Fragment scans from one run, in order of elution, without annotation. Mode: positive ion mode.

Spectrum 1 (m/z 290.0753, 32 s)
# Ion m/z	relative abundance
103.0540	4
119.0186	5
120.0808	100
121.0822	4
127.0407	13
131.0182	4
131.0506	6
146.0247	4
149.0595	3
155.0288	6
166.0858	39
170.0279	3
191.0379	4
200.0424	5
219.0177	5

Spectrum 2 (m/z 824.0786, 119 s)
# Ion m/z	relative abundance
200.2377	19
203.0513	100
204.0535	5
467.1844	6
644.0133	37
645.0195	10

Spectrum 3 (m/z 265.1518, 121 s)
# Ion m/z	relative abundance
105.0333	7
116.9868	5
117.0342	21
123.0438	9
145.0294	100
146.0333	9
147.0894	5
149.0604	27
177.0541	84
178.0577	12

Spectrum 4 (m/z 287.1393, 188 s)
# Ion m/z	relative abundance
115.0548	5
135.0438	23
137.0507	6
143.0497	10
159.0433	6
171.0428	6
181.0741	6
182.0823	30
183.0905	7
193.0772	10
195.0951	7
201.0554	32
202.0555	8
206.0841	20
207.0904	24
208.0980	38
209.1072	41
210.1034	6
219.0909	14
220.0974	7
223.1248	12
233.1094	15
251.1155	42
252.1238	9
269.1269	100
270.1330	22
287.1396	11

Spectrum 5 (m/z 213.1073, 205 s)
# Ion m/z	relative abundance
107.0497	4
115.0542	6
137.0564	3
167.0688	14
169.0749	3
195.0906	100
196.0960	12

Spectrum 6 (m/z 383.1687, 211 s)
# Ion m/z	relative abundance
105.0333	11
203.0510	11
215.0241	5
381.1921	4
383.1675	100

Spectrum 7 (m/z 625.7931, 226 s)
# Ion m/z	relative abundance
127.0394	4
133.0493	3
145.0493	12
163.0605	3
393.9688	3
477.9889	6
535.7624	22
536.2622	12
536.7649	5
540.0078	8
541.0128	8
558.0165	3
559.0206	3
592.3850	24
593.3864	9
616.7881	44
617.2893	28
617.7916	10
618.2924	4
622.0293	51
623.0314	100
624.0346	15

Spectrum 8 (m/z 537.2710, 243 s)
# Ion m/z	relative abundance
85.0278	4
112.0759	7
115.0395	4
127.0384	3
133.0503	3
145.0502	8
163.0563	3
414.3353	31
415.3406	12
527.7631	100
528.2657	57
528.7676	21
529.2691	7

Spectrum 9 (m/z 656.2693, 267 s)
# Ion m/z	relative abundance
147.0453	12
151.0403	9
175.0372	4
179.0684	12
195.0645	100
196.0662	8
207.0648	31
208.0728	4
403.1389	6
597.1939	8
656.2711	16

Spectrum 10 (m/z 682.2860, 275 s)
# Ion m/z	relative abundance
147.0441	9
177.0546	3
179.0699	11
207.0652	27
208.0690	3
221.0808	100
222.0848	14
403.1386	5
623.2128	17
624.2171	6
682.2856	19

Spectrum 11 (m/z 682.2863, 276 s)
# Ion m/z	relative abundance
147.0436	9
163.0393	10
175.0386	3
177.0546	3
179.0689	10
207.0657	30
221.0806	100
222.0852	13
403.1384	4
623.2127	15
624.2170	4
682.2864	15

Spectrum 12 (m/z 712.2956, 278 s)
# Ion m/z	relative abundance
147.0438	6
179.0708	8
207.0653	22
251.0913	100
252.0938	13
403.1423	5
653.2243	4
712.2978	14

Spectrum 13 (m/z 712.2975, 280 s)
# Ion m/z	relative abundance
147.0426	5
179.0690	5
207.0653	17
208.0660	4
251.0913	100
252.0961	13
403.1406	4
653.2231	6
712.2973	11

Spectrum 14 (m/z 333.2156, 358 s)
# Ion m/z	relative abundance
86.0972	3
135.0439	39
136.0467	8
149.0607	8
201.0556	6
286.1422	4
288.1140	4
288.1588	100
289.1610	17

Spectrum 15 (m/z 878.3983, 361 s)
# Ion m/z	relative abundance
308.1261	100
309.1293	18
326.1366	15
593.2629	3

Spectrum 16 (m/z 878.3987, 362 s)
# Ion m/z	relative abundance
308.1260	100
309.1293	18
326.1362	14

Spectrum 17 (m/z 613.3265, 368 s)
# Ion m/z	relative abundance
137.0603	15
201.0552	10
286.1431	100
287.1473	18
308.1258	54
309.1320	10
320.1272	5
328.1892	22
329.1973	6
335.2579	4

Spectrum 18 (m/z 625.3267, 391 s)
# Ion m/z	relative abundance
112.0756	12
169.0648	5
197.0597	4
199.0752	5
227.0705	49
228.0734	7
312.1599	100
313.1628	20
477.9893	4
540.0059	11
558.0142	4
622.0295	98
623.0332	26

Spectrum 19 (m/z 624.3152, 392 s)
# Ion m/z	relative abundance
112.0756	3
227.0700	13
312.1593	26
313.1634	5
477.9892	3
540.0063	9
558.0182	3
622.0289	100

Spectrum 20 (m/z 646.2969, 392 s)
# Ion m/z	relative abundance
334.1417	100
335.1468	24
336.1559	8
337.1039	15
352.1495	7

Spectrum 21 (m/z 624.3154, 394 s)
# Ion m/z	relative abundance
112.0756	5
227.0702	23
228.0730	3
312.1597	44
313.1634	9
477.9890	4
540.0058	10
558.0152	3
622.0285	100

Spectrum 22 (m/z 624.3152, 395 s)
# Ion m/z	relative abundance
112.0758	12
169.0647	4
199.0756	4
227.0703	29
228.0737	5
312.1596	53
313.1631	11
477.9896	4
540.0057	9
558.0187	3
622.0290	100

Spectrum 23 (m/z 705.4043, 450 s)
# Ion m/z	relative abundance
343.3056	2
543.3509	6
705.4030	100

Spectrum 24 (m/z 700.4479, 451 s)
# Ion m/z	relative abundance
111.1165	5
145.0482	5
155.1812	5
184.0742	8
267.2658	58
268.2690	17
285.2814	7
341.3066	100
342.3099	19
359.3145	34
360.3154	8
543.3456	5
644.0070	5

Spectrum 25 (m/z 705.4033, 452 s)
# Ion m/z	relative abundance
543.3492	9
544.3602	5
644.0130	5
705.4061	100

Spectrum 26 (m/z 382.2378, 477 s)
# Ion m/z	relative abundance
84.0826	4
98.0601	6
103.0534	5
107.0534	4
131.0482	22
135.0442	100
136.0458	3
143.0513	3
161.0622	11
166.1228	4
173.0573	5
175.0725	4
187.0753	7
203.0524	14
283.1666	5
311.1614	5
382.2374	31

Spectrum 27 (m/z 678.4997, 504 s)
# Ion m/z	relative abundance
184.0736	100
185.0769	6
678.4933	15

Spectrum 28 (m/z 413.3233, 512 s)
# Ion m/z	relative abundance
131.0460	5
132.0590	4
135.0440	28
161.0597	6
339.1930	6
413.3225	100

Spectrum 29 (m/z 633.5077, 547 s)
# Ion m/z	relative abundance
109.0989	1
123.1175	1
127.1114	3
155.1410	2
183.1748	4
184.1766	2
383.3196	7
384.3159	3
385.3177	2
405.3005	5
411.3484	16
412.3510	9
413.3495	5
433.3282	9
434.3352	4
439.3799	8
440.3819	3
461.3619	3
462.3598	1
467.4138	6
468.4152	2
469.4100	1
489.3952	3
490.3940	1
633.5067	100

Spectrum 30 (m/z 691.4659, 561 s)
# Ion m/z	relative abundance
184.0734	100
185.0705	6
549.4885	75
550.4905	17
551.4917	5
633.5071	67
634.5132	15

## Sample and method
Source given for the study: food metagenome
Acquired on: maXis
Study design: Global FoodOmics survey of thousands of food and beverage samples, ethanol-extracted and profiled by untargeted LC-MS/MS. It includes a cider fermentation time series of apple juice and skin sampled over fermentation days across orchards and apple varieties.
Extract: ethanol-water
Method: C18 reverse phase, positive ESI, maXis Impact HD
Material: food
Data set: GFOP - Food - Plate1-26;28
Tags: Food, Global FoodOmics, GFOP, Beverage
